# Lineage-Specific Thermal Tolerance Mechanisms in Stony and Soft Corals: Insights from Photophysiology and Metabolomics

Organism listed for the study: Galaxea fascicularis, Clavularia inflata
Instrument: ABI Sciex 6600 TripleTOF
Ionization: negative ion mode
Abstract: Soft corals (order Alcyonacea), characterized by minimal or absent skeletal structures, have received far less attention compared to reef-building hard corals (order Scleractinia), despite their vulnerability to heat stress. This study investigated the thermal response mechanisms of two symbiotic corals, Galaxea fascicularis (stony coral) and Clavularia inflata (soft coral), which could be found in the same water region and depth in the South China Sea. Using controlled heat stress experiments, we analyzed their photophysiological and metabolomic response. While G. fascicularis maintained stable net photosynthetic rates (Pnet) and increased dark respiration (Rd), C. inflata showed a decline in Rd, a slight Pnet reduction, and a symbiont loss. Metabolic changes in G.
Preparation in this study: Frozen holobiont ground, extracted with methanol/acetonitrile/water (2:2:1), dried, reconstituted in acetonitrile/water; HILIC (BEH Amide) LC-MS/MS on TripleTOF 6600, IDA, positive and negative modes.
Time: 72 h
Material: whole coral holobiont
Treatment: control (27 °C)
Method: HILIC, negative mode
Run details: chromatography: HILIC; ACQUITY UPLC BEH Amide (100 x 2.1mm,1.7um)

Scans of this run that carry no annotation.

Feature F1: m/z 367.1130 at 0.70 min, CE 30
126.054 1000; 156.069 556; 124.042 298; 192.024 247; 66.001 217; 42.000 173;
59.014 171; 97.032 88; 110.027 47; 57.033 34

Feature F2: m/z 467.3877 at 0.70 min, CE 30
467.389 1000; 234.127 52; 207.116 50; 281.251 33; 389.339 19; 188.076 17;
281.241 15; 305.258 12; 255.232 11; 211.169 10; 161.079 10

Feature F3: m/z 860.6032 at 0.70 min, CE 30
860.604 1000; 786.575 269; 739.524 126; 750.549 73; 828.565 72; 740.516 61;
798.588 56; 327.236 54; 741.508 47; 671.527 47; 772.500 43; 657.493 40;
796.631 39; 772.529 38

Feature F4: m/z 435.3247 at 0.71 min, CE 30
126.054 1000; 391.342 503; 59.010 366; 112.039 67

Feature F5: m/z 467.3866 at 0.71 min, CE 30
467.388 1000; 207.116 63; 234.122 39; 188.081 28; 161.070 23; 389.334 20;
281.241 18; 319.262 15; 279.234 14; 281.265 11; 239.196 10; 329.250 9;
112.041 9; 153.026 8

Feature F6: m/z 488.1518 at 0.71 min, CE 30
61.989 1000; 126.057 160; 252.202 42; 268.082 35; 467.380 26; 112.041 24;
143.034 21

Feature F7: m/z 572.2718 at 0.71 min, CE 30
276.206 1000; 275.198 384; 126.055 237; 112.040 186; 61.989 164; 253.091 164;
362.142 89; 254.089 71; 251.111 67; 237.081 43; 66.000 30; 383.304 28;
255.229 22

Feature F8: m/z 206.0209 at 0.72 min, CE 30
80.966 1000; 66.000 241; 61.988 233; 149.008 217; 52.018 214; 41.998 154;
59.018 46

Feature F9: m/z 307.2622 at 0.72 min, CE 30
307.265 1000; 116.929 27; 59.015 14; 168.030 12; 65.996 11; 98.024 9;
61.992 7; 151.053 5

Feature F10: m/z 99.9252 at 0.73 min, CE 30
99.928 1000

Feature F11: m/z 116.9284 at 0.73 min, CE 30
99.926 1000; 116.928 33

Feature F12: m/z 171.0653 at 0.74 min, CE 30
79.959 1000; 107.048 636; 96.964 220; 43.021 183; 80.967 151; 106.046 58

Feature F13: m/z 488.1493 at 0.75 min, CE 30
61.989 1000; 126.056 83; 268.074 28; 252.202 25

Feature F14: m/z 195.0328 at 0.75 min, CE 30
65.998 1000; 96.959 949; 148.976 261

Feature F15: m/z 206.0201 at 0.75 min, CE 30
80.967 1000

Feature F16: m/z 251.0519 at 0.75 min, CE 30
61.989 1000

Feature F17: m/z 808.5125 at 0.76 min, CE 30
808.512 1000; 375.224 24; 303.234 15; 646.579 8; 628.555 8

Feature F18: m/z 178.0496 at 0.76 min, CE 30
60.016 1000; 59.015 793; 105.023 397

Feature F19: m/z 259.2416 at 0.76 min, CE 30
199.094 1000; 66.000 864; 59.013 816; 96.957 698; 112.038 500; 41.999 153

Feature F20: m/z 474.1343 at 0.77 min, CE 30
61.988 1000; 303.233 705; 281.249 461; 143.034 241; 241.079 107; 97.029 81;
214.075 81; 125.030 46; 41.999 42; 140.036 41; 214.051 40; 115.042 39;
192.007 32; 152.998 28

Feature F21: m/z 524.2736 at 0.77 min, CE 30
331.263 1000; 524.275 373; 156.066 95; 274.093 70; 192.003 68; 242.065 63;
287.268 57; 231.083 26; 112.011 21

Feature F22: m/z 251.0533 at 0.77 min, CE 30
61.989 1000

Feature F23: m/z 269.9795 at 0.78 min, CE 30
80.917 1000; 65.999 167; 112.038 52; 113.043 25; 114.045 24; 67.001 23

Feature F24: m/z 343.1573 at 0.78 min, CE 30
343.158 1000; 283.264 34; 281.253 29; 183.010 22; 184.020 10; 283.280 7;
298.025 5

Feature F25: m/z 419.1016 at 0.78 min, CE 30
301.220 1000; 112.039 446; 125.023 248; 153.040 219; 257.233 213; 166.057 171;
59.012 170; 97.026 153; 109.028 139; 97.035 131; 169.014 115; 66.000 108;
144.058 106; 136.040 103

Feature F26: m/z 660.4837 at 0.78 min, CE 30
660.489 1000; 143.034 8

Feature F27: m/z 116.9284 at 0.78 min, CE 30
99.927 1000; 116.931 33

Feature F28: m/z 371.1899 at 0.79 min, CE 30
371.189 1000; 183.011 28; 253.221 23; 311.292 14; 124.039 11; 184.018 11;
253.205 9; 78.918 9; 357.186 7; 353.190 7; 269.082 6; 80.916 5

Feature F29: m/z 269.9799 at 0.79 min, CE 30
80.918 1000; 65.999 40

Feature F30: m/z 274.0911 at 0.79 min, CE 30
150.031 1000; 78.918 669; 194.075 525; 138.055 480; 80.919 452; 41.998 326;
80.915 282; 121.030 207
